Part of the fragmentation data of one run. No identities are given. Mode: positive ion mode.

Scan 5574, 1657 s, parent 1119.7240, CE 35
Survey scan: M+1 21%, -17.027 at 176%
mz 1101.2352 intens 69, mz 1091.6665 intens 57, mz 1043.5300 intens 21, mz 829.5111 intens 100, mz 795.3218 intens 34, mz 786.2487 intens 75, mz 648.6317 intens 79

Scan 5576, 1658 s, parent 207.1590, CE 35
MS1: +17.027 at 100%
mz 190.1173 intens 11, mz 189.1333 intens 6, mz 151.0737 intens 100, mz 145.0622 intens 30, mz 133.0773 intens 44, mz 89.0540 intens 23

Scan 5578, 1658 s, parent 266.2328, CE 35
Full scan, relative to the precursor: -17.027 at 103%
mz 249.2518 intens 17, mz 237.9468 intens 100, mz 224.9705 intens 5, mz 222.2638 intens 5, mz 201.9787 intens 46, mz 174.1017 intens 10, mz 167.1011 intens 8, mz 166.0195 intens 10, mz 149.0528 intens 5, mz 138.0786 intens 5

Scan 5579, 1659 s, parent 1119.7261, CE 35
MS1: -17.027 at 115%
mz 1062.7007 intens 36, mz 1051.2854 intens 62, mz 1047.7588 intens 32, mz 985.4457 intens 100, mz 910.2867 intens 43, mz 762.3416 intens 90, mz 712.0115 intens 52, mz 689.3726 intens 86, mz 570.0060 intens 28, mz 536.2894 intens 36

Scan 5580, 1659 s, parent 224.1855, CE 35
mz 210.1119 intens 8, mz 208.1811 intens 74, mz 207.2436 intens 100, mz 206.1632 intens 16, mz 195.2173 intens 5, mz 194.0880 intens 5, mz 190.0352 intens 11, mz 189.0947 intens 18, mz 188.0701 intens 6, mz 183.0718 intens 18, mz 181.9215 intens 6, mz 177.9719 intens 11, mz 161.9612 intens 7, mz 161.0509 intens 10

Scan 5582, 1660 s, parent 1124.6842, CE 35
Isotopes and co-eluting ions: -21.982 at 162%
mz 1106.5559 intens 28, mz 1066.5829 intens 100, mz 1065.6610 intens 9, mz 995.6803 intens 8

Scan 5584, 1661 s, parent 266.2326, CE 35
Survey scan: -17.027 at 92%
mz 257.8492 intens 11, mz 249.2722 intens 42, mz 237.9359 intens 100, mz 222.2267 intens 6, mz 202.0133 intens 46, mz 195.2218 intens 5, mz 174.0015 intens 6, mz 167.0698 intens 5, mz 166.1055 intens 12, mz 149.1024 intens 5

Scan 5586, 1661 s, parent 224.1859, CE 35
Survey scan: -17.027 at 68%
mz 209.1224 intens 5, mz 208.0762 intens 81, mz 207.0497 intens 100, mz 206.1308 intens 13, mz 197.0169 intens 11, mz 192.9174 intens 7, mz 187.0224 intens 4, mz 183.0042 intens 47, mz 178.1488 intens 8, mz 161.0590 intens 9, mz 159.1406 intens 7

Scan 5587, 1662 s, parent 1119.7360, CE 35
mz 1073.6990 intens 36, mz 1061.4396 intens 11, mz 957.1333 intens 85, mz 795.1007 intens 58, mz 794.2968 intens 25, mz 706.4047 intens 13, mz 650.4511 intens 9, mz 649.2630 intens 100, mz 567.9615 intens 7, mz 536.3787 intens 36, mz 521.1848 intens 43

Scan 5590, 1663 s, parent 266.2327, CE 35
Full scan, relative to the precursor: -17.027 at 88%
mz 257.9831 intens 7, mz 249.1134 intens 10, mz 238.0389 intens 100, mz 223.0861 intens 4, mz 202.1109 intens 56, mz 173.9793 intens 9, mz 167.0092 intens 5, mz 166.0371 intens 14

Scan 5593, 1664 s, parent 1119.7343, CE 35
mz 1069.1528 intens 32, mz 1047.2003 intens 31, mz 957.5927 intens 100, mz 939.3430 intens 13, mz 935.6027 intens 10, mz 879.7273 intens 39, mz 819.3809 intens 26, mz 795.3572 intens 33, mz 592.4379 intens 50

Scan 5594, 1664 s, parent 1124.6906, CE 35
mz 1106.7002 intens 22, mz 1105.9445 intens 6, mz 1096.5856 intens 4, mz 1067.5748 intens 5, mz 1066.5840 intens 100, mz 1065.7450 intens 21, mz 1038.6270 intens 4, mz 995.7382 intens 6

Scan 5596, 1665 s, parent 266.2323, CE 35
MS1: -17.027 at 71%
mz 257.8275 intens 6, mz 249.1008 intens 8, mz 248.0630 intens 6, mz 237.9818 intens 100, mz 203.0464 intens 5, mz 201.9747 intens 51, mz 195.1029 intens 5, mz 174.0459 intens 5, mz 167.1418 intens 8, mz 166.1842 intens 11

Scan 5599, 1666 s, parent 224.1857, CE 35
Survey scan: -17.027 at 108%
mz 210.0169 intens 10, mz 208.1214 intens 74, mz 207.1299 intens 100, mz 206.1143 intens 15, mz 199.0203 intens 5, mz 197.1785 intens 6, mz 196.2177 intens 5, mz 193.2314 intens 5, mz 183.0908 intens 27, mz 173.9705 intens 4, mz 154.0881 intens 7

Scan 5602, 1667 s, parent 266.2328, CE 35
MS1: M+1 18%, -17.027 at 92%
mz 249.0223 intens 6, mz 248.0895 intens 5, mz 237.9737 intens 100, mz 202.0271 intens 45, mz 174.1434 intens 7, mz 167.1211 intens 8, mz 166.0348 intens 15, mz 138.0267 intens 4

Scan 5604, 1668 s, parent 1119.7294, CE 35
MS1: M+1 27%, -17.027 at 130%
mz 1017.8085 intens 11, mz 960.4539 intens 54, mz 957.2417 intens 100, mz 921.4897 intens 25, mz 903.1583 intens 13, mz 861.2297 intens 63, mz 795.5662 intens 62, mz 763.3329 intens 61

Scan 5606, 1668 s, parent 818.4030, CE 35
mz 801.3575 intens 26, mz 800.7266 intens 28, mz 787.0063 intens 74, mz 786.4017 intens 94, mz 778.4678 intens 31, mz 777.8516 intens 74, mz 744.5052 intens 15, mz 736.9239 intens 39, mz 736.3085 intens 69, mz 722.4984 intens 25, mz 687.8361 intens 20, mz 680.0577 intens 100, mz 665.7839 intens 25, mz 571.3036 intens 15

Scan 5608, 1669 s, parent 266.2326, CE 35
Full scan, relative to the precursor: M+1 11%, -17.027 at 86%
mz 237.9704 intens 100, mz 201.9967 intens 55, mz 174.0309 intens 6, mz 167.0817 intens 4, mz 166.1673 intens 13, mz 149.0986 intens 6

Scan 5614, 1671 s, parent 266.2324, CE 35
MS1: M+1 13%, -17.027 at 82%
mz 257.7231 intens 5, mz 249.2153 intens 18, mz 238.9858 intens 4, mz 238.0244 intens 100, mz 203.1167 intens 4, mz 202.0276 intens 55, mz 174.0489 intens 6, mz 167.1144 intens 8, mz 166.1819 intens 9

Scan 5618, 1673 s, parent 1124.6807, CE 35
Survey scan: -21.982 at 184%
mz 1106.5608 intens 25, mz 1066.5123 intens 100, mz 995.6470 intens 6

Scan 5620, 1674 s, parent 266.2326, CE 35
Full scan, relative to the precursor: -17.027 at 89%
mz 258.1814 intens 6, mz 247.9373 intens 5, mz 239.0887 intens 4, mz 238.0536 intens 100, mz 202.0473 intens 60, mz 195.0217 intens 9, mz 173.8666 intens 9, mz 167.0636 intens 12, mz 166.0381 intens 8, mz 149.1104 intens 9, mz 138.1550 intens 4, mz 119.1442 intens 6

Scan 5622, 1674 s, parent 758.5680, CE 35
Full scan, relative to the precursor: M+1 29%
mz 745.9418 intens 56, mz 731.7884 intens 56, mz 696.6912 intens 19, mz 661.2330 intens 21, mz 610.2845 intens 25, mz 598.2711 intens 22, mz 596.3696 intens 18, mz 594.0779 intens 48, mz 566.0809 intens 37, mz 520.0276 intens 20, mz 502.6826 intens 100, mz 429.2231 intens 34, mz 341.2830 intens 49, mz 281.2020 intens 47

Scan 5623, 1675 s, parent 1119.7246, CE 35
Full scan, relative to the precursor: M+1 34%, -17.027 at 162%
mz 1007.8506 intens 82, mz 863.7748 intens 100, mz 617.2821 intens 15, mz 495.3842 intens 35

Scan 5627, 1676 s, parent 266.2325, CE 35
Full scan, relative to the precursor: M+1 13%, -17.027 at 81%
mz 257.8793 intens 8, mz 249.0817 intens 23, mz 248.2793 intens 5, mz 237.9709 intens 100, mz 203.1973 intens 5, mz 202.0405 intens 58, mz 195.1230 intens 5, mz 174.0053 intens 5, mz 166.1520 intens 9

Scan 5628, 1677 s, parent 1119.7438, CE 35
mz 1103.3071 intens 12, mz 1101.2969 intens 18, mz 988.0786 intens 15, mz 957.2543 intens 100, mz 861.4088 intens 29, mz 827.4922 intens 9, mz 800.0813 intens 12, mz 666.5581 intens 6, mz 488.1225 intens 8

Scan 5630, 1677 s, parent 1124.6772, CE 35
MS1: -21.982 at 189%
mz 1106.6472 intens 21, mz 1066.5167 intens 100, mz 995.5405 intens 6

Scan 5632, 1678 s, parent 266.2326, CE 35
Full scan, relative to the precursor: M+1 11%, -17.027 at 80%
mz 257.8461 intens 16, mz 249.0670 intens 14, mz 248.1270 intens 6, mz 237.9187 intens 100, mz 202.0367 intens 56, mz 174.0307 intens 9, mz 167.0402 intens 4, mz 166.1325 intens 6

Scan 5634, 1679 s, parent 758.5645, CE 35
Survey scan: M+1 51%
mz 746.7634 intens 30, mz 741.4864 intens 27, mz 740.2349 intens 62, mz 727.6507 intens 24, mz 719.8798 intens 12, mz 715.4769 intens 19, mz 713.8456 intens 18, mz 573.4573 intens 13, mz 502.1393 intens 100, mz 496.4324 intens 34, mz 478.2209 intens 47, mz 329.9838 intens 17, mz 296.9964 intens 14, mz 281.2772 intens 27

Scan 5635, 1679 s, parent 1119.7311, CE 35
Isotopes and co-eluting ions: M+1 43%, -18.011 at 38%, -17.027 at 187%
mz 985.2491 intens 24, mz 957.0376 intens 100, mz 954.3998 intens 96, mz 781.5817 intens 36, mz 778.2792 intens 80, mz 682.6216 intens 72

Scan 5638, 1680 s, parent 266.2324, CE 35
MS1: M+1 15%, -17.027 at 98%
mz 257.9465 intens 11, mz 237.9557 intens 100, mz 222.9931 intens 9, mz 221.9969 intens 5, mz 201.9925 intens 54, mz 174.0548 intens 4, mz 167.0339 intens 9, mz 166.0837 intens 9

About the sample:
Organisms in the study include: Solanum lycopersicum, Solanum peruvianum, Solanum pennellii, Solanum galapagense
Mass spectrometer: LTQ-FT (Thermo Fisher Scientific)
Sample: tissue: fruit; organism: Solanum peruvianum; cultivar: LA3858
Dataset: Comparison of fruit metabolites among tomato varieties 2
